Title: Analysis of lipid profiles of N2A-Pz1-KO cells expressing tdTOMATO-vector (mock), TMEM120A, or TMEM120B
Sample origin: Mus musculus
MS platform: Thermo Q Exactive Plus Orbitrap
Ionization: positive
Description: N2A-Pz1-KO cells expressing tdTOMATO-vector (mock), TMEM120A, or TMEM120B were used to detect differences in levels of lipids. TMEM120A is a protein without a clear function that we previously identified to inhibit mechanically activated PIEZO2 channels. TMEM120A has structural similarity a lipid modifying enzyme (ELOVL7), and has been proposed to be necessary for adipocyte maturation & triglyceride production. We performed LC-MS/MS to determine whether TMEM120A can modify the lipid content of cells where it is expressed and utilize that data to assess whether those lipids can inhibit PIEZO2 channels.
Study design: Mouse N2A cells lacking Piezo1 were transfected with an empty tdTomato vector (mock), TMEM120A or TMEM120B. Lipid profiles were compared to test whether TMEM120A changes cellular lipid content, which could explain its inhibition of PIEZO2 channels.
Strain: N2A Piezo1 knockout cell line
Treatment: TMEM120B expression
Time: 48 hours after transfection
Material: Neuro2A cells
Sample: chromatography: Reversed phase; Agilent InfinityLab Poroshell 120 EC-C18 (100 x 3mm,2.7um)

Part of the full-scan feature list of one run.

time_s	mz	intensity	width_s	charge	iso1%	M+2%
1164	951.9431	1.1e5	13	-	-	-
1164	992.9933	9.4e4	11	-	-	-
1165	1007.0091	7.1e4	12	-	-	-
1166	929.8772	7.4e4	13	-	-	-
1166	931.9042	7.2e4	12	1	58	22
1167	977.9651	1.1e5	14	1	36	-
1167	1033.0245	9.0e4	13	1	66	27
1167	1020.0123	8.8e4	13	1	45	-
1167	953.8860	4.6e5	14	1	67	24
1168	1019.0088	1.1e5	13	-	-	-
1170	979.9017	1.9e5	15	1	71	26
1176	1000.9623	9.5e4	17	1	70	-
1181	992.9573	1.8e5	12	-	-	-
1183	993.9607	1.3e5	13	1	35	-
1184	1018.9730	5.1e5	13	1	72	27
1184	962.9468	7.8e4	17	1	66	-
1185	1023.9282	1.1e5	13	1	76	-
1186	1044.9887	3.3e5	16	-	-	-
1186	1049.9440	7.8e4	15	1	69	-
1187	1045.9920	2.7e5	15	1	39	15
1190	1071.0043	9.8e4	18	-	-	-
1190	1163.0519	8.9e4	13	1	73	-
1193	1072.0076	7.3e4	18	-	-	-
1196	780.7585	2.0e5	11	1	64	-
1196	785.7138	9.7e4	11	-	-	-
1197	759.6982	1.0e5	11	1	48	-
1198	754.7430	8.2e4	12	1	53	17
1204	950.9468	4.9e5	12	1	68	25
1205	955.9020	1.4e5	12	1	67	26
1207	982.9209	1.4e5	15	1	38	-
1208	976.9624	6.7e5	15	1	71	25
1209	981.9176	1.9e5	15	-	-	-
1209	1007.9333	7.8e4	16	-	-	-
1210	1002.9780	2.6e5	15	1	76	34
1225	1047.0043	3.2e5	14	1	76	32
1228	1051.9597	7.2e4	14	-	-	-
1231	1073.0198	3.4e5	15	1	75	31
1231	1077.9751	7.6e4	15	1	80	34
1232	1191.0831	9.3e4	15	1	79	37
1235	1099.0355	1.2e5	17	1	80	36
1240	361.3264	7.2e4	219	-	-	-
1245	369.3512	4.0e5	14	1	30	5
1246	375.1562	1.7e5	266	-	-	-
1250	1009.9487	7.4e4	17	-	-	-
1251	978.9779	1.3e5	12	1	63	27
1251	1004.9935	2.5e5	15	1	73	-
1255	1031.0092	1.0e5	18	-	-	-
1257	1032.0125	7.2e4	18	-	-	-
1259	553.4587	7.3e4	228	-	-	-
1268	441.2970	7.8e4	257	-	-	-
1274	1075.0353	1.9e5	15	1	81	30
1278	1101.0509	2.3e5	15	1	83	34
1281	1127.0665	9.1e4	17	-	-	-
1286	1128.0700	7.0e4	17	-	-	-
1289	393.2969	7.5e4	261	-	-	-
1295	360.3232	2.7e5	255	-	-	-
1299	413.2657	8.5e4	262	-	-	-
1304	1033.0248	9.8e4	16	1	82	33
1325	516.2086	2.3e5	19	1	27	9
1326	331.2087	8.0e4	244	-	-	-
1326	521.1640	7.4e4	18	-	-	-
1331	360.1501	1.1e5	18	1	14	-
1331	383.2035	4.9e5	237	-	-	-
1332	365.1356	1.6e5	203	1	24	-
1332	399.1781	1.2e5	13	1	21	-
1333	337.1043	1.6e5	155	1	20	-
1333	365.1056	1.4e5	14	-	-	-
1333	384.2068	9.9e4	233	-	-	-
1335	433.0048	3.8e5	9	1	11	2
1335	351.0016	5.0e5	10	1	9	-
1335	515.0082	2.3e5	9	1	14	-
1335	597.0111	9.2e4	8	1	15	-
1337	846.6227	1.1e5	16	1	51	16
1337	818.5916	7.2e4	16	1	53	16
1337	874.6539	1.4e5	16	1	51	20
1337	329.0071	1.3e5	20	1	12	16
1337	812.5422	1.1e5	10	1	48	-
1337	838.5603	6.9e4	16	-	-	-
1340	353.2224	8.2e4	15	-	-	-
1343	790.5600	3.3e5	18	1	46	12
1343	762.5287	7.0e4	18	1	44	-
1356	404.9932	1.1e5	25	-	-	-
1358	322.9900	1.9e5	25	-	-	-
1358	361.1019	8.9e4	24	-	-	-
1361	301.0445	1.3e5	23	-	-	-
1361	319.0550	1.2e5	26	-	-	-
1362	496.9570	1.6e5	34	-	-	-
1364	414.9537	1.2e5	32	-	-	-
1365	377.0795	8.2e4	13	-	-	-
1367	377.0794	7.5e4	6	-	-	-
1369	316.9969	8.1e4	28	-	-	-
1387	316.9970	7.2e4	10	-	-	-
